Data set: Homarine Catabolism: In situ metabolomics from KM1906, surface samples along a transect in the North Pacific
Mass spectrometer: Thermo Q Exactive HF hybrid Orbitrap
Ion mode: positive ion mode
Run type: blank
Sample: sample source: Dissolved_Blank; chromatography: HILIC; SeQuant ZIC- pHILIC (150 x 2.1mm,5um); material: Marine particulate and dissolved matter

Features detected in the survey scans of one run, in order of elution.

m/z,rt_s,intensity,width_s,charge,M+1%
160.023,546,1.8e4,45,-,-
120.096,547,3.7e4,16,-,-
200.968,547,2.5e4,140,-,-
75.097,547,2.4e4,18,-,-
186.186,548,2.1e4,67,-,-
213.094,548,2.0e4,19,-,-
198.128,548,1.6e4,7,-,-
130.134,548,1.6e4,47,-,-
373.095,549,4.8e4,11,-,-
167.079,549,4.7e4,12,-,-
244.118,549,4.2e4,130,-,-
124.112,549,2.6e4,17,-,-
150.076,549,2.2e4,19,-,-
96.033,549,2.0e4,28,-,-
196.081,549,1.5e4,32,-,-
135.044,550,3.3e4,16,-,-
201.092,550,2.3e4,16,-,-
129.102,550,1.9e4,74,-,-
414.839,550,1.6e4,20,-,-
372.089,550,1.6e4,15,-,-
292.036,551,7.0e4,17,-,-
340.349,551,1.9e4,40,-,-
188.128,551,1.8e4,24,-,-
82.946,552,5.6e4,20,-,-
349.995,552,1.7e4,14,-,-
251.985,552,1.6e4,98,-,-
145.097,553,2.2e4,24,-,-
124.100,553,2.0e4,19,-,-
140.144,553,1.9e4,96,-,-
211.097,553,1.9e4,10,-,-
155.118,553,1.6e4,55,-,-
268.250,553,1.6e4,9,-,-
276.895,554,3.9e4,17,-,-
78.113,554,2.0e4,14,-,-
222.113,554,1.8e4,9,-,-
188.948,554,1.8e4,7,-,-
153.077,554,1.8e4,35,-,-
218.212,554,1.7e4,9,-,-
477.869,554,1.7e4,31,-,-
209.013,554,1.7e4,34,-,-
126.092,554,1.5e4,30,-,-
143.107,554,1.9e4,23,-,-
113.060,554,1.6e4,22,-,-
202.144,554,1.5e4,9,-,-
112.087,555,3.1e4,141,-,-
357.099,555,1.9e4,53,-,-
198.149,555,1.8e4,92,-,-
96.922,555,1.5e4,14,-,-
214.984,556,3.0e4,84,-,-
294.033,556,2.5e4,22,-,-
113.043,556,1.9e4,11,-,-
284.295,556,1.7e4,34,-,-
458.847,556,1.7e4,11,-,-
157.170,556,1.6e4,22,-,-
136.112,556,1.6e4,19,-,-
243.207,556,1.5e4,9,-,-
136.062,557,2.1e4,14,-,-
180.982,557,1.7e4,61,-,-
174.113,557,1.5e4,41,-,-
336.862,558,2.0e4,16,-,-
164.971,558,1.9e4,21,-,-
425.268,558,1.8e4,9,-,-
456.883,558,1.7e4,25,-,-
140.037,558,1.5e4,29,-,-
278.212,559,1.6e4,14,-,-
319.055,559,1.6e4,45,-,-
116.053,559,1.4e4,27,-,-
182.048,560,2.9e4,136,-,-
226.108,560,2.8e4,120,-,-
188.948,560,1.8e4,33,-,-
109.065,560,1.7e4,35,-,-
416.217,561,1.9e4,12,-,-
314.147,562,1.9e4,109,-,-
144.066,562,1.8e4,18,-,-
263.161,563,1.6e4,16,-,-
188.032,563,1.5e4,23,-,-
187.144,563,1.4e4,7,-,-
421.172,564,1.6e4,16,-,-
115.051,565,3.0e4,24,-,-
133.061,565,1.9e4,23,-,-
141.955,567,1.8e4,61,-,-
227.286,568,1.5e4,6,-,-
574.854,569,1.5e4,17,-,-
60.058,571,4.7e4,9,-,-
180.982,571,1.5e4,8,-,-
143.082,571,2.3e4,22,-,-
245.186,571,2.2e4,20,-,-
398.913,571,1.8e4,16,-,-
356.280,571,1.7e4,20,-,-
166.975,572,2.0e4,52,-,-
126.053,573,2.8e4,98,-,-
178.059,573,2.2e4,27,-,-
116.127,573,2.0e4,12,-,-
476.892,573,1.5e4,13,-,-
106.053,573,1.5e4,21,-,-
141.114,574,6.5e4,76,-,-
96.056,574,6.1e4,18,-,-
322.867,574,1.5e4,10,-,-
85.052,575,5.8e4,16,-,-
120.056,575,3.9e4,18,-,-
